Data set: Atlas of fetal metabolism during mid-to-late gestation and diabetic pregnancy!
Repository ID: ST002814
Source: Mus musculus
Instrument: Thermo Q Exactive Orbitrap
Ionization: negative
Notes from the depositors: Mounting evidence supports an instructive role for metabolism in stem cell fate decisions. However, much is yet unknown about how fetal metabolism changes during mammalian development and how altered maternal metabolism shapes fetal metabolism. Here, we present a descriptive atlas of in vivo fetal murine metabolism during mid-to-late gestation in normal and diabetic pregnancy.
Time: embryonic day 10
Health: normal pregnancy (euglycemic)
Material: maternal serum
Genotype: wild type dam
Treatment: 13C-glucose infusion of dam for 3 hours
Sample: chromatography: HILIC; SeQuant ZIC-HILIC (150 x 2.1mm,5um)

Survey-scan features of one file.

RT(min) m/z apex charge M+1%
10.05 93.0329 2.9e4 - -
10.05 157.0488 2.8e4 - -
10.05 238.1072 2.7e4 - -
10.05 182.9448 2.7e4 - -
10.05 88.0024 1.4e4 - -
10.11 411.0405 3.8e5 1 12
10.11 165.0388 2.4e5 - -
10.11 182.8961 1.3e5 - -
10.11 313.0027 1.2e5 - -
10.11 182.9903 1.1e5 - -
10.11 509.0170 1.1e5 - -
10.11 115.0020 9.1e4 - -
10.11 329.0373 7.5e4 - -
10.11 627.1357 7.3e4 - -
10.11 259.0211 6.5e4 - -
10.11 147.0282 6.5e4 - -
10.11 725.1124 5.8e4 - -
10.11 112.9593 5.5e4 - -
10.11 661.0931 5.4e4 - -
10.11 307.1501 5.0e4 - -
10.11 390.9792 4.0e4 - -
10.11 818.0292 3.8e4 - -
10.11 73.0279 3.5e4 - -
10.11 742.0345 3.4e4 - -
10.11 600.1453 3.0e4 - -
10.11 179.0543 3.0e4 - -
10.11 103.0020 2.9e4 - -
10.11 211.0354 2.4e4 - -
10.11 623.9158 2.3e4 - -
10.11 94.9889 2.2e4 - -
10.11 212.0388 2.0e4 - -
10.11 114.9563 2.0e4 - -
10.11 85.0027 1.9e4 - -
10.11 159.0648 1.6e4 - -
10.17 335.0458 1.6e5 - -
10.17 306.0752 9.3e4 - -
10.17 182.9541 9.3e4 - -
10.17 182.9545 9.0e4 - -
10.17 525.9397 8.4e4 - -
10.17 176.9343 6.9e4 - -
10.17 170.9953 6.6e4 - -
10.17 236.0222 6.0e4 - -
10.17 467.9557 5.8e4 - -
10.17 427.0043 5.4e4 - -
10.17 351.0105 5.0e4 - -
10.17 184.8925 4.1e4 - -
10.17 530.9990 3.9e4 - -
10.17 112.0499 3.5e4 - -
10.17 547.9212 3.5e4 - -
10.17 524.1504 3.0e4 - -
10.17 105.0540 2.9e4 - -
10.17 471.0068 2.9e4 - -
10.17 96.9425 2.6e4 - -
10.17 94.9543 2.3e4 - -
10.17 195.0497 2.2e4 - -
10.17 113.0227 2.1e4 - -
10.17 98.9722 2.0e4 - -
10.17 184.0596 1.8e4 - -
10.22 96.9584 4.7e5 - -
10.22 194.9448 2.3e5 - -
10.22 174.9453 2.2e5 - -
10.22 216.9268 1.5e5 - -
10.22 118.9499 1.4e5 - -
10.22 308.0560 9.7e4 - -
10.22 122.9659 9.6e4 - -
10.22 158.9423 9.5e4 - -
10.22 172.9563 7.4e4 - -
10.22 254.9119 7.4e4 - -
10.22 136.9605 7.1e4 - -
10.22 96.9756 6.2e4 - -
10.22 198.9526 4.5e4 - -
10.22 252.9229 4.3e4 - -
10.22 224.9144 4.0e4 - -
10.22 206.0450 3.9e4 - -
10.22 188.9379 3.7e4 - -
10.22 180.9506 3.6e4 - -
10.22 368.0072 3.1e4 - -
10.22 258.9195 3.0e4 - -
10.22 140.9765 3.0e4 - -
10.22 238.9088 2.9e4 - -
10.22 286.0119 2.9e4 - -
10.22 250.0357 2.9e4 - -
10.22 94.9913 2.9e4 - -
10.22 166.9557 2.4e4 - -
10.22 276.9306 2.2e4 - -
10.22 140.0700 2.1e4 - -
10.22 138.9399 1.9e4 - -
10.22 134.9237 1.8e4 - -
10.22 160.9478 1.5e4 - -
10.28 611.1415 2.0e5 1 38
10.28 351.0553 1.6e5 - -
10.28 182.9873 1.0e5 - -
10.28 186.9635 7.2e4 - -
10.28 257.9906 7.0e4 - -
10.28 288.9487 5.0e4 - -
10.28 205.0337 4.3e4 - -
10.28 210.9708 4.1e4 - -
10.28 261.0006 4.0e4 - -
10.28 353.0614 2.6e4 - -
10.28 200.9848 2.5e4 - -
10.28 89.0411 2.4e4 - -
10.28 392.1291 2.0e4 - -
10.28 370.9999 1.8e4 - -
10.28 172.9685 1.4e4 - -
10.33 216.9171 2.1e5 - -
10.33 411.0303 1.8e5 - -
10.33 270.9241 1.3e5 - -
10.33 365.1183 1.3e5 - -
10.33 158.9328 1.0e5 - -
10.33 166.9736 7.1e4 - -
10.33 182.8991 6.9e4 - -
10.33 272.9131 6.7e4 - -
10.33 184.9664 5.5e4 - -
10.33 433.0104 3.8e4 - -
10.33 218.9427 3.6e4 - -
10.33 296.9203 3.6e4 - -
10.33 554.1199 3.0e4 - -
10.33 294.8952 2.1e4 - -
10.33 482.9588 1.6e4 - -
10.33 358.9538 1.4e4 - -
10.33 112.0387 1.3e4 - -
10.39 194.9339 3.6e5 - -
10.39 508.9967 1.1e5 - -
10.39 264.9413 9.9e4 - -
10.39 79.9553 7.1e4 - -
10.39 525.9293 4.7e4 - -
10.39 91.0384 3.3e4 - -
10.39 294.8859 3.3e4 - -
10.39 628.9462 3.2e4 - -
10.39 623.8989 2.3e4 - -
10.39 249.1485 2.1e4 - -
10.39 96.9931 1.7e4 - -
10.39 279.2317 1.5e4 - -
10.45 138.9689 2.3e5 - -
10.45 307.0769 2.1e5 1 13
10.45 254.9025 1.3e5 - -
10.45 405.0436 1.3e5 - -
10.45 183.0276 1.2e5 - -
10.45 96.9623 1.1e5 - -
10.45 352.8309 6.7e4 - -
10.45 185.0257 3.9e4 - -
10.45 374.8516 2.9e4 - -
10.45 272.9036 2.6e4 - -
10.45 606.9650 2.6e4 - -
10.45 175.9356 2.6e4 - -
10.45 205.1583 2.3e4 - -
10.45 236.8919 2.1e4 - -
10.45 230.9848 1.8e4 - -
10.45 234.8786 1.8e4 - -
10.45 184.8954 1.4e4 - -
10.50 174.9358 5.1e5 - -
10.50 336.8571 5.1e5 - -
10.50 97.9578 3.2e5 - -
10.50 434.8230 3.1e5 - -
10.50 292.8936 3.1e5 - -
10.50 176.9153 2.9e5 - -
10.50 369.0036 2.8e5 1 15
10.50 254.8929 2.7e5 - -
10.50 412.8412 2.7e5 - -
10.50 84.0075 2.5e5 - -
10.50 218.9036 2.3e5 - -
10.50 316.8709 2.2e5 - -
10.50 232.8819 2.1e5 - -
10.50 406.0131 2.0e5 1 9
10.50 330.8491 1.7e5 - -
10.50 503.9800 1.2e5 - -
10.50 183.9975 1.2e5 - -
10.50 456.8051 1.1e5 - -
10.50 236.8824 9.5e4 - -
10.50 198.9176 8.9e4 - -
10.50 252.9135 7.7e4 - -
10.50 450.7971 6.9e4 - -
10.50 338.8526 6.0e4 - -
10.50 428.8155 5.7e4 - -
10.50 623.9299 5.2e4 - -
10.50 374.8414 5.0e4 - -
10.50 436.8187 4.9e4 - -
10.50 198.9258 4.8e4 - -
10.50 414.8373 4.5e4 - -
10.50 217.9074 4.5e4 - -
10.50 218.9115 4.4e4 - -
10.50 315.8741 4.3e4 - -
10.50 525.9608 4.0e4 - -
10.50 256.8889 3.8e4 - -
10.50 184.9342 3.7e4 - -
10.50 316.8793 3.5e4 - -
10.50 332.8454 3.4e4 - -
10.50 352.8694 3.1e4 - -
10.50 178.9109 2.9e4 - -
10.50 276.8747 2.3e4 - -
10.50 261.1484 1.6e4 - -
10.50 199.0962 1.4e4 - -
10.50 334.8684 1.4e4 - -
10.50 141.0176 1.4e4 - -
10.50 122.0312 1.4e4 - -
10.56 96.9491 1.9e5 - -
10.56 466.9698 1.1e5 1 19
10.56 184.9874 3.9e4 - -
10.56 93.0161 3.9e4 - -
10.56 488.9517 3.5e4 - -
